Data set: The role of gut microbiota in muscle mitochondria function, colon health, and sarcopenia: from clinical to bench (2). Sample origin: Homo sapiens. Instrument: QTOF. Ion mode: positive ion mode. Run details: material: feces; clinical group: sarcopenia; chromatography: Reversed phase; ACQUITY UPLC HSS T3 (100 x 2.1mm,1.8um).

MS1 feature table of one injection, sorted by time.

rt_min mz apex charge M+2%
4.25 650.4 5.2e2 - -
4.25 525.2 5.2e2 - -
4.25 81.1 5.1e2 - -
4.25 331.2 5.0e2 - -
4.25 255.2 4.9e2 - -
4.25 332.2 4.2e2 - -
4.25 311.1 4.2e2 - -
4.25 225.1 3.6e2 - -
4.25 184.1 3.3e2 - -
4.25 421.2 3.0e2 - -
4.26 595.3 6.7e2 - -
4.26 267.2 3.8e2 - -
4.26 323.2 3.3e2 - -
4.27 141.0 8.5e2 - -
4.27 182.0 5.1e2 - -
4.27 183.1 4.0e2 - -
4.27 266.1 3.8e2 - -
4.28 334.2 7.6e2 - -
4.28 312.1 4.8e2 - -
4.28 265.1 3.8e2 - -
4.28 314.2 2.5e2 - -
4.29 430.3 1.1e3 - -
4.29 383.2 8.0e2 - -
4.29 331.1 7.5e2 - -
4.29 351.2 4.4e2 - -
4.29 255.2 3.7e2 - -
4.29 596.4 2.5e2 - -
4.29 126.1 6.5e2 - -
4.29 297.2 4.8e2 - -
4.29 158.1 3.8e2 - -
4.30 239.1 8.4e2 - -
4.30 223.1 5.2e2 - -
4.30 672.4 4.9e2 - -
4.30 130.2 3.4e2 - -
4.31 468.2 9.3e2 1 -
4.31 94.0 4.0e2 - -
4.32 279.6 8.3e2 - -
4.32 414.3 3.6e2 - -
4.33 277.1 1.6e3 - -
4.33 317.1 1.0e3 - -
4.33 205.0 7.4e2 - -
4.33 307.2 4.5e2 - -
4.34 544.3 1.7e3 1 -
4.34 696.9 3.6e2 - -
4.34 694.4 3.5e2 - -
4.34 319.2 3.3e2 - -
4.34 95.1 3.2e2 - -
4.34 265.1 2.5e2 - -
4.34 491.3 9.1e2 1 -
4.34 397.2 5.6e2 - -
4.34 276.2 4.9e2 - -
4.34 343.1 4.5e2 - -
4.34 873.4 3.2e2 - -
4.35 844.6 8.7e2 - -
4.35 830.5 5.5e2 - -
4.35 245.1 4.0e2 - -
4.35 81.1 3.6e2 - -
4.35 435.1 3.2e2 - -
4.36 276.1 1.5e3 1 -
4.36 264.1 7.1e2 - -
4.36 83.1 6.5e2 - -
4.36 101.1 5.7e2 - -
4.36 201.1 5.1e2 - -
4.36 57.1 4.9e2 - -
4.36 226.1 3.9e2 - -
4.36 197.1 3.4e2 - -
4.37 375.2 1.1e3 - -
4.37 55.1 5.4e2 - -
4.37 511.3 4.8e2 - -
4.37 699.4 4.5e2 - -
4.38 164.1 9.0e2 - -
4.38 513.8 3.2e2 - -
4.39 237.1 4.1e2 - -
4.39 187.1 3.3e2 - -
4.39 800.5 1.5e3 1 -
4.42 533.3 6.2e2 - -
4.42 535.8 4.5e2 - -
4.42 309.2 3.9e2 - -
4.42 227.1 3.3e2 - -
4.42 367.2 2.8e2 - -
4.43 544.3 1.4e3 - -
4.43 455.2 4.9e2 - -
4.43 113.1 2.6e2 - -
4.44 357.2 4.2e2 - -
4.44 272.2 3.1e2 - -
4.44 210.1 1.3e3 - -
4.44 136.1 1.2e3 - -
4.44 377.1 9.9e2 - -
4.44 609.3 4.9e2 - -
4.45 226.1 7.2e2 - -
4.46 428.3 1.5e3 1 -
4.46 196.1 4.9e2 - -
4.47 555.4 5.5e2 - -
4.47 682.5 3.9e2 - -
4.47 550.3 3.0e2 - -
4.48 315.1 1.7e3 - -
4.48 220.1 9.6e2 - -
4.48 304.1 3.6e2 - -
4.48 130.2 3.3e2 - -
4.49 176.1 8.8e2 - -
4.49 275.1 6.5e2 - -
4.49 236.1 1.5e3 - -
4.49 195.1 4.7e2 - -
4.51 225.1 1.7e3 - -
4.51 265.1 1.5e3 - -
4.51 577.4 6.5e2 - -
4.51 579.8 5.5e2 - -
4.51 282.1 4.3e2 - -
4.51 105.0 4.1e2 - -
4.51 577.9 4.0e2 - -
4.52 786.5 9.3e2 - -
4.52 377.1 7.1e2 - -
4.52 136.1 6.7e2 - -
4.52 146.1 5.4e2 - -
4.52 352.1 3.3e2 - -
4.52 197.1 3.1e2 - -
4.53 339.2 1.2e3 - -
4.53 699.4 1.2e3 - -
4.53 307.2 7.2e2 - -
4.54 491.3 7.9e2 - -
4.54 211.1 4.4e2 - -
4.54 95.1 3.4e2 - -
4.54 367.2 5.5e2 - -
4.54 277.1 4.0e2 - -
4.55 257.0 1.5e3 - -
4.55 418.2 1.3e3 1 -
4.55 309.2 4.5e2 - -
4.55 599.9 4.4e2 - -
4.55 197.1 3.2e2 - -
4.55 596.3 2.7e2 - -
4.56 599.4 7.8e2 - -
4.56 601.9 5.1e2 - -
4.56 444.3 4.5e2 - -
4.56 293.1 3.4e2 - -
4.57 466.4 6.2e2 - -
4.57 81.1 3.7e2 - -
4.57 239.2 3.2e2 - -
4.57 227.1 3.2e2 - -
4.58 379.1 5.4e2 - -
4.58 641.4 5.1e2 - -
4.58 127.1 3.1e2 - -
4.59 798.5 1.4e3 1 -
4.59 212.1 1.1e3 1 -
4.59 351.2 1.1e3 - -
4.59 373.2 8.0e2 - -
4.59 194.1 6.7e2 - -
4.59 333.0 5.3e2 - -
4.59 462.3 5.3e2 - -
4.59 623.9 5.3e2 - -
4.60 345.2 1.9e3 1 -
4.60 175.0 1.4e3 - -
4.60 235.0 1.2e3 - -
4.60 333.0 1.2e3 - -
4.60 226.1 1.2e3 - -
4.60 196.1 9.9e2 - -
4.60 184.1 9.9e2 - -
4.60 337.1 5.1e2 - -
4.60 621.4 4.7e2 - -
4.60 233.0 4.3e2 - -
4.60 377.2 4.0e2 - -
4.60 180.1 3.9e2 - -
4.60 156.0 3.8e2 - -
4.61 341.1 1.9e3 1 -
4.61 168.1 1.0e3 - -
4.61 257.0 8.8e2 - -
4.61 409.0 5.9e2 - -
4.61 156.1 4.5e2 - -
4.61 381.2 3.9e2 - -
4.61 621.9 3.3e2 - -
4.62 216.0 1.8e3 - -
4.62 245.1 4.9e2 - -
4.62 266.1 4.7e2 - -
4.62 303.2 4.0e2 - -
4.62 133.1 3.8e2 - -
4.63 151.1 8.2e2 - -
4.63 295.2 4.0e2 - -
4.64 212.1 1.4e3 - -
4.64 643.4 5.8e2 - -
4.64 645.9 5.5e2 - -
4.64 235.1 4.8e2 - -
4.64 349.2 2.8e2 - -
4.64 623.3 5.9e2 - -
4.64 237.1 5.2e2 - -
4.64 309.2 4.8e2 - -
4.64 643.9 3.3e2 - -
4.65 369.2 1.6e3 1 -
4.65 816.5 1.1e3 - -
4.65 195.1 5.0e2 - -
4.65 105.0 4.3e2 - -
4.65 174.0 4.1e2 - -
4.65 367.2 3.6e2 - -
4.65 263.0 3.2e2 - -
4.66 916.6 1.4e3 1 -
4.66 491.3 1.2e3 - -
4.66 126.1 1.0e3 - -
4.66 222.1 9.2e2 - -
4.66 391.2 8.5e2 - -
4.66 244.2 4.7e2 - -
4.67 130.1 7.1e2 - -
4.67 181.1 5.9e2 - -
